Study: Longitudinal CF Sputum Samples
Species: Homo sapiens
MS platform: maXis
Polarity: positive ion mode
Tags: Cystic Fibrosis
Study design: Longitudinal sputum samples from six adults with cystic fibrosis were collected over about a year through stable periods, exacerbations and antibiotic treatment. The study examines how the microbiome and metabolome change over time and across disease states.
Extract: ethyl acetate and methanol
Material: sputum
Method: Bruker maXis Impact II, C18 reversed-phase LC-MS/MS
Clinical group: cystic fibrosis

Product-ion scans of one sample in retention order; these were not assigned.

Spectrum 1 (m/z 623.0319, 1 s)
329.9574;9,331.9554;11,373.9583;7,393.9685;18,395.9648;8,415.9672;18,455.9886;15,457.9789;8,475.9972;15,477.9889;29,540.0054;66,541.0059;10,558.0185;23,559.0085;14,623.0302;100

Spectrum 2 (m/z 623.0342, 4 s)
393.9653;10,395.9601;8,413.9697;8,415.9727;12,455.9828;12,475.9893;16,477.9953;41,540.0068;64,541.0083;17,558.0141;30,623.0315;100

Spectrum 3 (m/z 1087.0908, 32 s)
166.0828;12,922.0077;100,922.1085;5,923.0054;16

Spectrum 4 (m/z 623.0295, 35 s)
353.9501;9,477.9859;19,540.0048;76,541.0103;11,558.0142;13,623.0355;100

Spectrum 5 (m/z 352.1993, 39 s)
84.0746;13,86.0892;11,98.0544;10,110.0662;20,116.0645;46,120.0782;25,129.0976;83,136.0712;38,142.1195;12,143.0766;12,146.0580;19,156.0730;42,161.0880;23,171.0745;11,173.1243;31,175.1145;32,181.0962;12,183.1100;10,187.1427;32,188.0672;100,188.1455;11,189.0825;19,215.1381;13,216.1333;25,217.0774;11,229.1485;11,321.1527;9,338.1771;15

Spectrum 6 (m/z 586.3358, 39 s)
136.0738;4,155.0793;9,173.1239;5,185.1609;23,187.1040;5,201.1230;7,213.1582;25,215.1367;7,252.1293;5,300.1907;11,351.2036;4,358.1679;6,371.1953;4,384.1855;5,431.2215;4,436.7465;24,437.2465;15,437.7502;5,438.2374;4,461.2704;4,471.2549;6,480.2604;37,480.7603;20,536.7964;7,537.3033;5,577.8213;5,584.3361;6,586.3350;100

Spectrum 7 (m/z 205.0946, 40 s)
90.0411;6,91.0483;29,92.0527;7,115.0504;76,116.0571;9,117.0523;58,118.0615;100,119.0646;12,128.0494;5,130.0612;14,132.0779;27,140.0431;5,142.0609;37,143.0689;57,144.0733;10,146.0565;20,170.0547;11

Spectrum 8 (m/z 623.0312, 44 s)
245.9420;9,331.9475;9,349.9629;8,351.9511;9,393.9644;12,413.9735;18,455.9885;21,475.9945;16,477.9895;29,540.0041;82,541.0078;14,558.0092;23,623.0363;100

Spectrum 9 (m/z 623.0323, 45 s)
352.9466;7,353.9568;8,393.9699;22,455.9864;8,477.9974;27,540.0036;52,541.0104;10,558.0165;25,623.0330;100

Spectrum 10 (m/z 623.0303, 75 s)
168.0015;5,204.9733;4,208.9657;3,274.9281;5,289.9561;3,309.9501;3,331.9534;10,334.9274;3,354.9351;3,371.9679;4,373.9597;4,391.9836;3,393.9658;6,413.9746;13,414.9667;4,415.9746;7,444.2099;3,455.9869;9,456.9956;4,457.9842;7,475.9995;13,477.9898;18,478.9845;5,540.0059;92,541.0067;10,558.0154;30,559.0275;3,623.0327;100

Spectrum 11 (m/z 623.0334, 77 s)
206.9755;5,244.9390;5,245.9384;4,250.9725;4,269.9389;7,289.9397;5,291.9410;10,332.9557;5,333.9502;6,350.0472;4,351.9629;10,353.9491;5,391.9789;9,393.9698;14,413.9747;23,415.9637;18,455.9894;14,458.0010;5,475.9975;16,477.9918;51,478.2046;4,478.9867;7,518.8541;5,540.0034;90,541.0141;11,558.0171;26,559.0257;6,623.0343;100

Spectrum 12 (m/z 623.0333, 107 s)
191.9555;8,208.9684;6,271.9349;11,309.9486;8,311.9454;7,329.9608;6,330.0033;5,331.9452;8,333.9501;5,349.9712;6,351.9566;8,353.9597;12,372.9714;5,373.9524;7,393.9696;37,411.9961;6,413.9913;15,455.9874;27,457.9875;8,475.9868;8,477.9886;42,478.9943;7,496.0002;6,540.0081;100,541.0096;15,558.0102;32,558.1274;6,623.0303;93
